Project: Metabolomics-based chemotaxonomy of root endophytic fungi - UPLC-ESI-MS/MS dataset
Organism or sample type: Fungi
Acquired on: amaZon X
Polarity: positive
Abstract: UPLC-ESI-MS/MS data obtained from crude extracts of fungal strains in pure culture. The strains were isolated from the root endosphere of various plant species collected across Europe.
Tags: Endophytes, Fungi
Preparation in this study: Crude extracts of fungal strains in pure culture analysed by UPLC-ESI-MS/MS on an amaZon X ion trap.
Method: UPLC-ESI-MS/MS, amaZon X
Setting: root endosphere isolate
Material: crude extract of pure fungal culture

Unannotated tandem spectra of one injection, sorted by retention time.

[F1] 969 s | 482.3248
ProductMz      Int.
===================
  177.145     0.030
  239.144     0.025
  271.095     0.021
  283.146     0.640
  284.128     0.081
  327.218     0.021
  399.139     0.050
  463.367     0.155
  464.393     0.077
  465.281     1.000
  466.305     0.293
  467.233     0.036

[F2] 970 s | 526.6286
ProductMz      Int.
===================
  177.121     0.032
  239.107     0.054
  283.177     0.031
  309.123     0.034
  315.250     0.041
  327.165     0.829
  328.166     0.144
  465.338     0.021
  508.358     0.087
  509.307     1.000
  510.333     0.278
  511.360     0.028

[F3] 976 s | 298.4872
ProductMz      Int.
===================
  125.053     0.215
  175.022     0.432
  175.804     0.246
  177.059     0.334
  178.990     0.075
  191.022     0.134
  192.991     0.319
  200.959     0.308
  201.257     0.073
  214.053     0.126
  227.126     0.480
  231.022     0.322
  240.084     0.116
  243.147     0.228
  251.053     0.125
  253.241     0.123
  263.177     0.096
  268.273     0.245
  278.978     0.490
  279.218     0.556
  281.115     1.000
  282.338     0.413

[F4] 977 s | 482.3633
ProductMz      Int.
===================
  177.075     0.043
  283.132     0.549
  284.147     0.092
  437.315     0.021
  463.330     0.064
  464.285     0.041
  464.752     0.062
  465.335     1.000
  466.325     0.254
  467.334     0.020

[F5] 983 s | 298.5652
ProductMz      Int.
===================
  119.074     0.054
  175.178     1.000
  181.116     0.471
  185.928     0.662
  199.209     0.136
  210.080     0.075
  219.052     0.178
  220.990     0.434
  231.139     0.097
  234.241     0.771
  243.208     0.172
  252.869     0.461
  253.093     0.239
  262.991     0.406
  268.303     0.296
  270.147     0.442
  271.178     0.279
  280.998     0.586
  283.304     0.627

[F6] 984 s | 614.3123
ProductMz      Int.
===================
  177.093     0.077
  221.033     0.083
  281.242     0.058
  309.318     0.497
  310.346     0.115
  314.690     0.066
  327.154     0.100
  356.063     0.083
  357.043     0.164
  358.067     0.165
  359.059     0.087
  371.166     0.092
  415.204     1.000
  416.274     0.079
  514.084     0.048
  577.466     0.112
  579.327     0.055
  595.356     0.142
  596.505     0.052
  596.989     0.146
  597.376     0.908
  598.308     0.173

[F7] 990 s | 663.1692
ProductMz      Int.
===================
  233.120     0.037
  283.191     0.044
  301.368     0.023
  348.275     0.033
  405.189     0.025
  408.205     0.025
  448.280     0.027
  453.335     0.030
  474.736     0.023
  489.294     0.028
  495.237     0.311
  496.260     0.223
  543.357     0.068
  551.277     0.927
  551.898     0.027
  552.273     0.272
  607.320     1.000
  608.269     0.227
  644.325     0.038
  650.570     0.033
  650.922     0.057
  651.303     0.028

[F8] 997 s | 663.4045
ProductMz      Int.
===================
  233.009     0.021
  495.266     0.427
  496.269     0.194
  514.620     0.021
  543.387     0.034
  545.417     0.029
  551.289     0.747
  552.303     0.348
  607.303     1.000
  608.308     0.324
  650.644     0.023

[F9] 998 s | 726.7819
ProductMz      Int.
===================
  232.961     0.075
  298.337     0.088
  377.773     0.097
  523.273     0.094
  529.328     0.101
  545.394     0.082
  553.452     0.083
  561.231     0.082
  571.740     0.113
  579.067     0.099
  622.344     0.119
  632.343     0.097
  634.400     0.078
  643.426     0.120
  662.513     0.087
  664.385     0.104
  672.432     0.103
  673.468     0.125
  681.390     1.000
  682.397     0.395
  709.476     0.165
  714.563     0.086

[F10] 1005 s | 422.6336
ProductMz      Int.
===================
  134.085     0.198
  148.099     0.119
  239.134     0.055
  296.219     0.021
  321.058     0.027
  322.280     0.067
  323.283     0.030
  336.251     1.000
  337.296     0.327
  338.226     0.036
  350.289     0.094
  351.275     0.055
  352.296     0.027
  364.248     0.033
  377.238     0.028
  405.302     0.169
  406.327     0.053
  407.263     0.108

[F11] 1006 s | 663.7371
ProductMz      Int.
===================
  283.252     0.030
  336.191     0.026
  439.101     0.023
  495.262     0.248
  496.303     0.149
  497.206     0.027
  543.361     0.036
  551.278     0.792
  552.263     0.294
  553.369     0.052
  606.831     0.020
  607.319     1.000
  608.292     0.207
  609.320     0.039
  647.271     0.042
  651.555     0.021

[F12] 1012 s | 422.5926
ProductMz      Int.
===================
  134.051     0.063
  148.138     0.103
  162.085     0.040
  195.119     0.032
  239.129     0.062
  296.141     0.042
  322.214     0.084
  323.277     0.043
  336.263     1.000
  337.282     0.281
  350.287     0.096
  351.274     0.092
  352.202     0.023
  366.359     0.022
  377.292     0.053
  404.399     0.029
  405.216     0.212
  406.327     0.045
  407.280     0.023
